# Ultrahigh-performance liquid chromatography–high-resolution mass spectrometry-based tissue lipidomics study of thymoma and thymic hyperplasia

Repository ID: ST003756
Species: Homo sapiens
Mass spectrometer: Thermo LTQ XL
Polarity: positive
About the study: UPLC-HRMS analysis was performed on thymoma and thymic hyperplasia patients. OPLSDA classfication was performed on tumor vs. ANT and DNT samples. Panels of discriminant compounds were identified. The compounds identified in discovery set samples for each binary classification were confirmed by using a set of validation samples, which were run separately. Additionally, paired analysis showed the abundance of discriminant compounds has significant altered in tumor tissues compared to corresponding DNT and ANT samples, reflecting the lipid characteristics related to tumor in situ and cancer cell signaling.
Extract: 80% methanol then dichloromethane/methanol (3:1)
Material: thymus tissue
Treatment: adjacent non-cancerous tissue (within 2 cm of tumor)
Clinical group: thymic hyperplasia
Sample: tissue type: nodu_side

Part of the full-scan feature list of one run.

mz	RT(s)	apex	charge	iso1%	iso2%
760.224	783	5.2e3	-	-	-
666.602	786	2.0e4	1	46	10
198.283	786	8.7e3	-	-	-
338.321	786	3.6e3	-	-	-
704.558	786	3.2e3	-	-	-
876.683	787	3.1e3	1	74	-
659.500	787	3.0e3	-	-	-
270.206	788	4.7e3	-	-	-
200.156	789	2.9e3	-	-	-
429.391	790	1.1e4	1	28	-
338.334	790	7.6e3	-	-	-
385.340	790	3.7e3	-	-	-
430.419	790	3.1e3	-	-	-
730.606	792	3.4e3	-	-	-
124.039	792	3.3e3	-	-	-
113.071	792	3.1e3	-	-	-
338.326	794	3.8e3	-	-	-
780.589	795	2.2e4	1	45	13
429.428	795	4.4e3	-	-	-
344.228	795	2.9e3	-	-	-
579.589	796	4.7e3	-	-	-
334.112	796	3.4e3	-	-	-
429.418	797	1.2e4	-	-	-
384.365	797	5.0e3	-	-	-
429.367	797	3.9e3	-	-	-
828.690	798	3.8e3	1	58	-
209.097	798	3.6e3	-	-	-
429.447	798	3.6e3	-	-	-
115.123	799	3.9e4	-	-	-
157.134	799	1.0e4	-	-	-
200.153	799	5.7e3	-	-	-
429.450	799	5.1e3	-	-	-
578.586	800	1.0e4	-	-	-
198.285	800	7.1e3	-	-	-
384.370	807	4.9e3	-	-	-
180.102	807	4.8e3	-	-	-
802.674	807	3.3e3	-	-	-
429.396	808	1.5e4	-	-	-
748.629	808	4.4e3	-	-	-
429.367	808	3.6e3	-	-	-
339.336	808	3.5e3	-	-	-
121.121	808	3.2e3	-	-	-
130.159	809	2.7e4	-	-	-
125.107	810	2.4e4	-	-	-
198.282	810	7.5e3	-	-	-
194.118	812	6.1e3	-	-	-
436.349	812	3.5e3	-	-	-
430.421	813	3.1e3	-	-	-
231.971	814	4.3e3	-	-	-
200.157	814	3.8e3	-	-	-
198.284	815	7.7e3	-	-	-
212.149	815	4.1e3	-	-	-
338.320	815	3.4e3	-	-	-
242.175	816	6.6e3	-	-	-
232.049	816	4.0e3	-	-	-
279.094	816	3.4e3	-	-	-
875.576	817	4.1e3	-	-	-
166.086	817	3.7e3	-	-	-
129.102	817	3.4e3	-	-	-
151.035	820	8.6e3	-	-	-
284.295	820	3.5e3	-	-	-
152.071	821	3.4e3	-	-	-
151.096	823	3.5e3	-	-	-
782.604	823	3.5e3	-	-	-
436.349	823	3.0e3	-	-	-
314.269	824	3.3e3	-	-	-
429.391	825	1.4e4	-	-	-
813.714	825	7.3e3	1	64	-
813.649	825	7.1e3	1	53	-
110.060	825	5.1e3	-	-	-
384.372	825	4.0e3	-	-	-
429.417	826	1.5e4	1	23	-
813.662	826	6.1e3	1	62	-
401.409	826	4.8e3	-	-	-
385.359	826	4.0e3	-	-	-
813.736	827	2.9e3	-	-	-
813.724	828	5.8e3	-	-	-
338.318	830	3.4e3	-	-	-
756.588	831	1.9e4	1	51	-
429.385	831	5.5e3	-	-	-
426.320	831	3.6e3	-	-	-
458.438	832	8.8e3	-	-	-
198.285	832	8.5e3	-	-	-
384.321	832	6.3e3	-	-	-
639.639	832	3.6e3	-	-	-
516.424	832	3.2e3	-	-	-
790.631	833	1.9e4	-	-	-
733.615	833	6.7e3	1	36	-
826.674	833	5.6e3	-	-	-
384.314	833	3.8e3	-	-	-
384.369	835	6.7e3	-	-	-
338.329	835	6.7e3	-	-	-
429.377	835	6.0e3	-	-	-
781.591	835	4.9e3	-	-	-
594.581	836	3.8e4	1	33	6
704.581	836	1.7e4	1	46	-
384.323	836	8.1e3	-	-	-
429.425	836	7.7e3	-	-	-
787.643	836	7.2e3	-	-	-
809.647	836	7.1e3	1	36	-
578.585	836	5.3e3	1	40	-
787.615	836	4.6e3	-	-	-
787.599	836	4.4e3	-	-	-
256.176	836	4.1e3	-	-	-
827.678	836	3.7e3	-	-	-
283.283	836	3.7e3	-	-	-
678.571	836	3.5e3	-	-	-
946.715	836	3.4e3	-	-	-
668.595	836	3.4e3	-	-	-
190.105	836	3.1e3	-	-	-
758.595	836	3.1e3	-	-	-
455.420	836	3.0e3	-	-	-
767.686	837	2.1e4	1	43	-
384.335	837	1.8e4	1	37	-
429.393	837	1.3e4	1	28	-
198.287	837	1.2e4	-	-	-
384.330	837	8.9e3	-	-	-
857.629	837	7.9e3	1	37	-
172.133	837	6.8e3	-	-	-
732.578	837	6.6e3	-	-	-
244.191	837	6.3e3	-	-	-
429.372	837	5.7e3	1	34	-
800.601	837	4.9e3	-	-	-
791.646	837	4.6e3	-	-	-
732.591	837	3.7e3	-	-	-
429.457	837	3.6e3	-	-	-
429.360	837	3.5e3	-	-	-
457.436	838	4.2e4	-	-	-
384.338	838	1.7e4	1	40	-
691.670	838	1.6e4	1	36	-
429.419	838	1.5e4	1	24	-
791.633	838	1.1e4	-	-	-
415.389	838	7.1e3	-	-	-
429.447	838	5.8e3	-	-	-
413.381	838	4.9e3	-	-	-
966.244	838	4.9e3	-	-	-
237.112	838	4.3e3	-	-	-
380.316	838	3.8e3	-	-	-
265.144	838	3.6e3	-	-	-
618.398	838	3.2e3	-	-	-
472.446	838	3.1e3	-	-	-
107.352	838	3.0e3	-	-	-
730.592	839	2.4e4	-	-	-
758.628	839	2.0e4	1	56	14
839.698	839	1.2e4	1	66	-
384.308	839	4.7e3	-	-	-
428.391	839	3.5e3	-	-	-
816.646	840	2.6e4	1	46	10
633.505	840	6.5e3	1	38	-
730.608	840	5.7e3	-	-	-
819.694	840	3.9e3	-	-	-
629.604	840	3.5e3	-	-	-
800.658	841	1.0e4	1	43	-
368.425	841	8.0e3	-	-	-
756.605	841	4.8e3	-	-	-
284.331	841	3.9e3	-	-	-
151.096	841	3.4e3	-	-	-
817.663	842	5.3e3	-	-	-
119.089	842	3.0e3	-	-	-
665.655	843	8.5e3	1	52	-
457.399	843	7.1e3	-	-	-
338.323	843	6.2e3	-	-	-
759.640	843	5.0e3	-	-	-
516.424	843	4.1e3	-	-	-
1042.861	843	3.7e3	1	98	-
384.391	843	3.3e3	-	-	-
124.039	843	3.3e3	-	-	-
841.704	843	3.1e3	-	-	-
659.521	844	2.5e4	1	41	-
675.495	844	2.2e4	1	28	-
429.395	844	1.5e4	-	-	-
385.360	844	5.9e3	-	-	-
144.102	844	3.0e3	-	-	-
660.638	844	3.0e3	-	-	-
384.370	845	8.8e3	-	-	-
384.326	845	8.3e3	-	-	-
664.586	845	4.4e3	-	-	-
602.586	845	4.3e3	-	-	-
409.017	845	4.0e3	-	-	-
384.401	845	3.4e3	-	-	-
729.561	845	3.2e3	-	-	-
432.237	845	3.0e3	-	-	-
118.122	845	3.0e3	-	-	-
486.470	846	4.6e3	-	-	-
471.414	846	4.0e3	-	-	-
444.423	846	4.0e3	-	-	-
1020.881	846	3.1e3	-	-	-
186.149	846	3.0e3	-	-	-
792.636	846	2.9e3	-	-	-
883.646	847	5.1e3	-	-	-
840.712	847	3.3e3	-	-	-
596.598	847	3.0e3	-	-	-
422.303	848	4.1e4	-	-	-
429.367	848	5.3e3	-	-	-
790.686	848	4.8e3	-	-	-
138.091	848	3.6e3	-	-	-
928.758	848	3.1e3	-	-	-
429.441	849	6.5e3	-	-	-
273.494	849	4.6e3	-	-	-
387.356	849	3.6e3	-	-	-
